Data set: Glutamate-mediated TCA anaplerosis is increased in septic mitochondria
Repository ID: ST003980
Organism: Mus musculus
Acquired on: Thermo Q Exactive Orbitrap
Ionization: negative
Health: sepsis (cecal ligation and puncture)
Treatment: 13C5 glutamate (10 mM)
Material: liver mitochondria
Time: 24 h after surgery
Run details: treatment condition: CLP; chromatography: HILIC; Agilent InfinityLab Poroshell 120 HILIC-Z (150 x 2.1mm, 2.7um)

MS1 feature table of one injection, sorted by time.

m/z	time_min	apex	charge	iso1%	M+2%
261.030	19.52	3.4e5	-	-	-
202.988	19.53	6.3e5	-	-	-
245.035	19.53	3.2e5	-	-	-
715.399	19.53	3.1e5	1	39	-
399.096	19.53	2.7e5	-	-	-
381.010	19.54	1.3e6	1	11	-
317.093	19.56	4.5e5	1	14	-
174.993	19.57	3.5e5	-	-	-
122.025	19.66	1.0e6	-	-	-
116.929	19.66	7.0e5	-	-	-
267.047	19.68	2.5e5	-	-	-
93.035	19.78	6.7e5	-	-	-
240.125	19.78	3.1e5	1	17	-
130.944	19.78	2.2e5	-	-	-
170.083	19.78	1.4e6	1	8	-
137.025	19.78	1.0e6	1	6	-
169.049	19.78	5.2e5	-	-	-
171.067	19.81	5.2e5	1	11	-
356.256	19.81	4.0e5	1	19	-
127.077	19.81	3.9e5	-	-	-
185.044	19.86	1.3e6	-	-	-
127.015	19.88	1.5e6	-	-	-
101.025	19.88	9.4e5	-	-	-
89.025	19.88	9.3e5	-	-	-
126.905	19.88	5.2e5	-	-	-
119.035	19.88	2.5e5	-	-	-
110.976	19.89	2.3e6	-	-	-
75.009	19.89	8.8e5	-	-	-
134.048	19.89	7.6e5	-	-	-
241.107	20.01	4.3e6	-	-	-
214.182	20.01	3.6e6	-	-	-
296.185	20.08	4.0e5	-	-	-
105.038	20.10	6.7e5	-	-	-
103.040	20.12	5.0e6	-	-	-
311.141	20.14	2.2e6	1	19	-
96.960	20.21	1.9e6	-	-	-
221.140	20.21	6.3e5	-	-	-
169.087	20.21	4.6e5	-	-	-
183.103	20.31	4.5e5	1	11	-
241.074	20.31	3.5e5	1	13	-
173.082	20.32	3.0e5	-	-	-
144.103	20.35	7.9e5	1	8	-
172.098	20.35	6.8e5	-	-	-
200.946	20.35	4.0e5	-	-	-
203.129	20.37	1.0e6	1	13	-
171.103	20.44	3.0e6	-	-	-
244.156	20.48	3.2e6	1	13	-
326.159	20.50	2.3e5	1	20	-
228.198	20.52	3.0e5	-	-	-
213.964	20.55	2.6e5	-	-	-
404.187	20.66	5.1e5	1	18	-
390.172	20.67	4.7e5	1	19	-
198.114	20.68	1.9e6	1	11	-
215.185	20.69	4.9e5	-	-	-
300.219	20.71	3.4e5	1	19	-
686.142	20.75	1.8e6	1	22	3
125.097	20.75	6.7e5	-	-	-
708.123	20.76	5.6e5	1	24	-
187.098	20.78	4.2e6	1	9	-
209.080	20.78	1.8e6	1	9	-
291.083	20.79	4.0e5	1	13	-
241.106	20.82	3.5e6	-	-	-
214.182	20.82	3.4e6	-	-	-
356.256	20.84	2.4e5	1	22	-
151.077	20.85	3.0e5	-	-	-
411.397	20.89	4.0e5	-	-	-
119.035	20.95	2.2e5	-	-	-
214.182	20.96	3.4e6	-	-	-
285.133	20.99	7.9e5	-	-	-
135.045	21.01	3.0e6	-	-	-
253.107	21.03	2.6e6	1	12	-
172.106	21.03	2.4e6	1	6	-
193.085	21.03	7.5e5	1	11	-
335.110	21.03	5.4e5	-	-	-
141.092	21.04	1.7e6	-	-	-
183.103	21.04	3.1e5	1	11	-
113.097	21.05	3.1e5	-	-	-
145.087	21.06	2.8e6	-	-	-
110.976	21.06	2.6e6	-	-	-
186.114	21.06	6.2e5	1	11	-
280.160	21.06	3.2e5	-	-	-
217.049	21.09	1.6e6	-	-	-
256.229	21.10	1.1e6	1	18	-
165.979	21.11	2.9e5	-	-	-
244.156	21.14	9.2e5	-	-	-
386.231	21.17	2.6e5	1	20	-
168.067	21.20	3.4e5	-	-	-
287.243	21.20	2.5e5	-	-	-
209.068	21.20	2.5e5	-	-	-
269.089	21.22	3.0e5	-	-	-
173.119	21.23	2.4e5	-	-	-
214.146	21.38	3.0e5	-	-	-
125.061	21.39	2.8e5	-	-	-
399.324	21.40	1.3e6	1	24	-
103.040	21.41	5.1e6	-	-	-
784.148	21.41	2.5e5	1	38	-
340.306	21.42	2.2e5	-	-	-
173.130	21.42	2.2e5	-	-	-
339.302	21.45	1.0e6	-	-	-
357.313	21.45	3.6e5	-	-	-
375.280	21.45	2.6e5	-	-	-
372.215	21.50	2.2e5	-	-	-
160.106	21.51	4.3e6	-	-	-
139.077	21.52	1.0e6	1	7	-
197.119	21.52	9.5e5	-	-	-
227.130	21.52	3.0e5	-	-	-
159.099	21.52	3.0e5	-	-	-
159.100	21.54	4.3e5	-	-	-
499.413	21.58	8.3e5	1	36	7
159.099	21.62	1.2e6	-	-	-
285.133	21.62	4.6e5	-	-	-
321.229	21.62	3.6e5	-	-	-
159.100	21.64	9.2e5	-	-	-
728.151	21.64	5.4e5	1	32	-
96.960	21.67	7.4e5	-	-	-
244.081	21.67	6.8e5	-	-	-
101.025	21.67	5.4e5	-	-	-
323.110	21.68	1.2e6	1	14	-
523.288	21.69	1.5e6	-	-	-
405.113	21.69	3.0e5	-	-	-
319.213	21.70	4.6e6	-	-	-
161.107	21.70	1.3e6	-	-	-
110.976	21.70	9.2e5	-	-	-
161.110	21.70	6.7e5	-	-	-
121.030	21.70	6.5e5	-	-	-
217.062	21.70	4.0e5	-	-	-
423.199	21.71	9.0e5	-	-	-
524.291	21.71	4.0e5	1	18	-
605.291	21.71	2.8e5	-	-	-
88.049	21.72	8.3e5	-	-	-
320.217	21.72	7.3e5	-	-	-
705.378	21.72	3.8e5	1	42	-
159.109	21.73	3.1e5	-	-	-
121.030	21.79	6.0e5	-	-	-
245.097	21.88	7.2e5	1	11	-
184.098	21.91	5.9e5	1	9	-
256.120	21.94	3.0e5	1	16	-
186.114	21.95	8.3e5	-	-	-
103.040	22.03	3.8e6	-	-	-
145.087	22.03	2.4e6	-	-	-
105.038	22.03	4.3e5	-	-	-
115.077	22.03	3.0e5	-	-	-
159.106	22.06	2.8e5	-	-	-
103.040	22.09	3.8e6	-	-	-
122.025	22.13	8.4e5	-	-	-
139.077	22.13	5.1e5	1	8	-
197.119	22.13	4.4e5	-	-	-
357.313	22.19	2.2e6	1	21	2
207.013	22.19	1.4e6	1	11	5
517.424	22.20	4.8e5	-	-	-
159.100	22.21	3.1e5	-	-	-
214.146	22.21	2.3e5	-	-	-
158.119	22.24	8.0e5	1	10	-
390.241	22.24	2.2e5	-	-	-
218.140	22.29	8.2e5	1	12	-
87.009	22.30	3.8e5	-	-	-
210.151	22.32	5.2e6	1	13	-
171.103	22.37	2.0e6	-	-	-
101.025	22.37	6.8e5	-	-	-
144.103	22.37	3.7e5	-	-	-
208.135	22.37	2.8e5	1	14	-
159.099	22.41	2.8e5	-	-	-
240.161	22.42	2.7e5	1	17	-
228.161	22.44	7.9e5	1	15	-
216.125	22.44	4.6e5	1	13	-
242.177	22.44	2.3e5	1	18	-
244.156	22.45	3.7e5	-	-	-
337.089	22.45	2.3e5	-	-	-
173.082	22.46	3.8e6	1	9	1
255.086	22.46	1.1e6	1	11	-
85.030	22.46	3.3e5	-	-	-
103.040	22.49	4.7e6	-	-	-
213.016	22.50	3.4e5	-	-	-
203.129	22.55	3.0e5	-	-	-
317.155	22.56	2.2e5	-	-	-
128.108	22.59	1.1e6	1	7	-
388.272	22.59	5.3e5	1	22	-
264.138	22.59	3.1e5	1	15	34
294.133	22.59	3.0e5	1	15	-
288.182	22.60	4.0e6	1	15	1
198.114	22.64	3.5e5	1	13	-
159.106	22.67	2.7e5	-	-	-
370.272	22.70	3.3e5	1	20	-
279.082	22.72	1.5e6	1	14	4
103.040	22.73	3.9e6	-	-	-
103.040	22.81	4.3e6	-	-	-
89.025	22.81	8.0e5	-	-	-
121.030	22.82	8.4e5	-	-	-
240.125	22.85	1.1e6	1	12	-
548.339	22.86	3.8e5	1	25	-
448.250	22.86	3.0e5	1	23	-
284.224	22.87	9.3e5	-	-	-
388.229	22.87	6.2e5	-	-	-
201.114	22.88	5.3e5	-	-	-
393.290	22.91	3.5e5	-	-	-
196.062	22.91	2.5e5	-	-	-
518.427	22.91	2.5e5	-	-	-
357.313	22.94	4.9e6	1	21	2
103.040	22.94	3.5e6	-	-	-
517.424	22.94	7.9e5	-	-	-
242.141	22.95	4.3e5	1	14	-
314.235	22.95	3.5e5	1	22	-
201.125	23.01	1.1e6	1	10	-
154.088	23.02	1.4e6	1	10	-
321.045	23.02	2.8e5	1	21	-
101.002	23.06	3.0e5	-	-	-
86.061	23.06	3.0e5	-	-	-
426.967	23.07	4.0e6	1	8	1
294.983	23.07	3.5e6	1	6	-
448.949	23.07	1.1e6	1	10	-
146.988	23.07	9.9e5	-	-	-
376.986	23.07	8.6e5	-	-	-
125.097	23.07	6.2e5	-	-	-
395.072	23.07	2.5e5	-	-	-
458.990	23.07	2.2e5	-	-	-
556.119	23.07	2.2e5	-	-	-
290.198	23.09	2.3e5	-	-	-
229.145	23.10	2.3e5	-	-	-
241.106	23.12	3.4e6	-	-	-
196.135	23.19	2.4e6	1	12	-
369.277	23.19	4.7e5	-	-	-
227.149	23.20	3.4e5	-	-	-
352.248	23.22	3.0e5	-	-	-
226.146	23.23	3.0e6	-	-	-
274.203	23.23	6.0e5	1	15	-
142.124	23.23	4.3e5	-	-	-
191.156	23.23	3.7e5	1	14	-
182.083	23.28	2.3e5	-	-	-
370.272	23.29	2.7e5	1	28	-
103.040	23.32	3.9e6	-	-	-
209.130	23.33	1.9e6	1	11	-
185.130	23.33	3.1e5	1	11	-
103.040	23.38	4.3e6	-	-	-
185.119	23.38	6.0e5	1	11	-
229.165	23.39	2.6e5	-	-	-
284.224	23.41	5.9e5	-	-	-
228.161	23.42	2.1e6	-	-	-
231.115	23.44	4.7e5	1	11	-
285.256	23.44	3.8e5	1	19	-
249.125	23.44	2.6e5	1	19	-
500.417	23.48	7.2e5	1	17	-
258.135	23.48	5.1e5	1	13	-
199.044	23.48	2.9e5	-	-	-
385.308	23.52	5.8e5	1	23	-
499.413	23.53	2.5e6	-	-	-
375.279	23.53	2.4e6	1	22	34
443.351	23.53	4.4e5	-	-	-
402.299	23.53	2.3e5	-	-	-
224.130	23.58	3.1e5	1	15	-
370.272	23.61	2.5e5	1	25	-
169.087	23.62	2.2e5	-	-	-
228.125	23.63	1.1e6	1	12	-
170.119	23.64	4.0e5	-	-	-
552.440	23.67	4.9e5	1	31	-
294.133	23.68	1.5e6	1	13	-
376.137	23.68	3.8e5	1	19	-
73.030	23.69	1.3e6	1	4	-
200.130	23.71	3.9e5	-	-	-
213.114	23.71	2.6e5	-	-	-
173.119	23.72	2.7e5	-	-	-
127.077	23.74	2.8e5	-	-	-
353.282	23.76	1.8e6	1	22	2
201.114	23.80	8.6e5	1	11	-
103.040	23.81	4.0e6	-	-	-
128.108	23.81	3.0e6	-	-	-
110.976	23.81	2.6e6	-	-	-
245.140	23.81	5.1e5	1	14	-
270.172	23.81	2.6e5	1	18	-
226.151	23.85	4.5e5	1	17	-
227.143	23.86	4.9e5	-	-	-
388.272	23.86	2.3e5	-	-	-
311.123	23.87	2.7e5	-	-	-
390.152	23.87	1.3e6	1	18	-
170.119	23.87	7.8e5	1	11	-
453.298	23.87	7.1e5	1	22	-
436.221	23.87	3.8e5	1	23	-
386.256	23.87	2.4e5	-	-	-
129.112	23.88	1.3e6	1	5	-
475.281	23.88	1.0e6	1	26	-
408.238	23.88	4.8e5	1	24	-
566.456	23.88	4.4e5	1	36	-
296.188	23.88	2.8e5	-	-	-
352.175	23.88	2.7e5	-	-	-
139.077	23.89	5.0e6	-	-	-
226.141	23.90	6.7e5	-	-	-
254.141	23.90	3.1e5	-	-	-
226.154	23.93	2.4e5	-	-	-
226.152	23.94	4.9e5	-	-	-
299.027	23.94	2.4e5	-	-	-
110.976	23.99	2.1e6	-	-	-
71.050	23.99	2.3e5	-	-	-
139.074	24.00	2.3e5	-	-	-
293.138	24.01	6.8e5	1	17	-
139.074	24.01	2.3e5	-	-	-
197.119	24.02	2.6e5	-	-	-
140.080	24.05	3.3e6	-	-	-
110.976	24.05	2.4e6	-	-	-
211.140	24.05	2.3e5	-	-	-
342.229	24.06	5.0e5	-	-	-
194.156	24.07	6.7e5	1	12	-
97.066	24.09	3.1e5	-	-	-
318.185	24.09	2.6e5	-	-	-
85.030	24.10	2.2e6	-	-	-
110.976	24.12	2.1e6	-	-	-
110.976	24.16	2.4e6	-	-	-
185.119	24.16	6.5e5	1	10	-
230.987	24.16	2.7e5	-	-	-
276.128	24.19	2.4e5	-	-	-
215.129	24.22	7.2e5	1	13	-
196.098	24.23	1.5e6	1	10	-
390.241	24.23	2.6e5	1	21	-
243.172	24.27	9.0e5	1	13	-
94.030	24.28	8.4e5	-	-	-
339.302	24.29	3.7e6	-	-	-
353.282	24.29	7.5e5	-	-	-
375.280	24.29	6.4e5	-	-	-
499.413	24.29	4.3e5	-	-	-
200.166	24.29	4.0e5	1	11	-
207.151	24.30	3.7e5	1	15	-
267.180	24.30	2.9e5	-	-	-
282.172	24.31	2.6e5	-	-	-
288.182	24.32	4.0e6	1	15	-
399.324	24.32	3.7e6	1	26	3
340.306	24.32	7.8e5	1	10	-
264.138	24.32	3.5e5	1	13	30
266.177	24.33	1.6e6	-	-	-
249.125	24.33	4.1e5	1	13	-
231.115	24.33	3.8e5	1	12	-
443.351	24.33	2.3e5	-	-	-
377.277	24.33	2.3e5	-	-	-
204.104	24.33	2.3e5	-	-	-
283.240	24.36	6.2e5	1	19	-
343.261	24.37	1.8e6	1	18	-
345.016	24.38	4.8e5	-	-	-
103.040	24.39	3.7e6	-	-	-
355.261	24.39	8.3e5	1	22	-
212.166	24.39	8.1e5	1	13	-
295.240	24.41	2.3e5	1	23	-
237.112	24.41	2.3e5	-	-	-
227.130	24.42	1.2e6	1	13	-
215.129	24.42	8.3e5	1	12	-
140.108	24.42	3.4e5	-	-	-
214.146	24.42	2.4e5	-	-	-
300.255	24.43	2.5e6	1	18	-
358.261	24.47	3.9e5	1	23	-
221.083	24.48	2.7e5	-	-	-
110.976	24.49	2.8e6	-	-	-
216.161	24.49	1.7e6	1	13	-
181.010	24.50	2.3e5	-	-	-
230.177	24.52	4.2e5	-	-	-
242.177	24.58	1.2e6	-	-	-
217.145	24.58	7.0e5	1	11	-
206.119	24.60	2.9e5	-	-	-
284.250	24.61	2.3e5	-	-	-
170.155	24.62	9.6e5	-	-	-
129.092	24.62	6.2e5	1	7	-
448.267	24.63	8.1e5	-	-	-
324.144	24.63	7.7e5	1	16	-
366.264	24.64	3.5e6	1	21	2
240.161	24.64	1.2e6	1	14	-
569.528	24.64	2.8e5	1	37	-
446.387	24.64	2.5e5	-	-	-
494.336	24.64	4.1e5	-	-	-
87.045	24.65	5.0e6	-	-	-
208.135	24.65	8.1e5	1	12	-
144.103	24.65	4.5e5	-	-	-
285.257	24.65	2.3e5	-	-	-
297.219	24.66	3.5e5	1	18	-
284.252	24.67	3.0e5	-	-	-
241.157	24.70	4.2e5	1	15	-
353.282	24.72	9.6e5	1	19	-
300.255	24.73	2.5e6	1	18	-
223.096	24.73	6.7e5	1	11	-
169.124	24.73	3.9e5	-	-	-
139.077	24.74	4.4e6	-	-	-
214.182	24.74	2.8e6	-	-	-
141.092	24.74	1.4e6	-	-	-
142.124	24.74	1.4e6	1	7	-
274.203	24.74	1.2e6	1	15	-
223.146	24.74	4.6e5	1	13	-
244.156	24.74	4.2e5	1	12	-
428.315	24.74	2.3e5	1	22	-
298.203	24.81	4.4e5	1	24	-
263.013	24.81	4.2e5	-	-	-
228.161	24.83	8.2e5	1	13	-
73.030	24.84	8.1e5	-	-	-
185.130	24.84	5.2e5	1	11	-
229.156	24.87	2.4e5	-	-	-
173.119	24.87	2.4e5	-	-	-
430.145	24.88	2.2e5	-	-	-
171.122	24.89	1.2e6	-	-	-
227.143	24.89	3.4e5	-	-	-
390.152	24.90	3.8e6	-	-	-
376.136	24.90	2.8e5	-	-	-
557.284	24.91	2.1e6	1	28	5
249.033	24.91	8.7e5	1	17	-
226.139	24.91	6.7e5	-	-	-
566.456	24.91	4.7e5	-	-	-
210.145	24.91	4.1e5	-	-	-
639.286	24.91	2.4e5	-	-	-
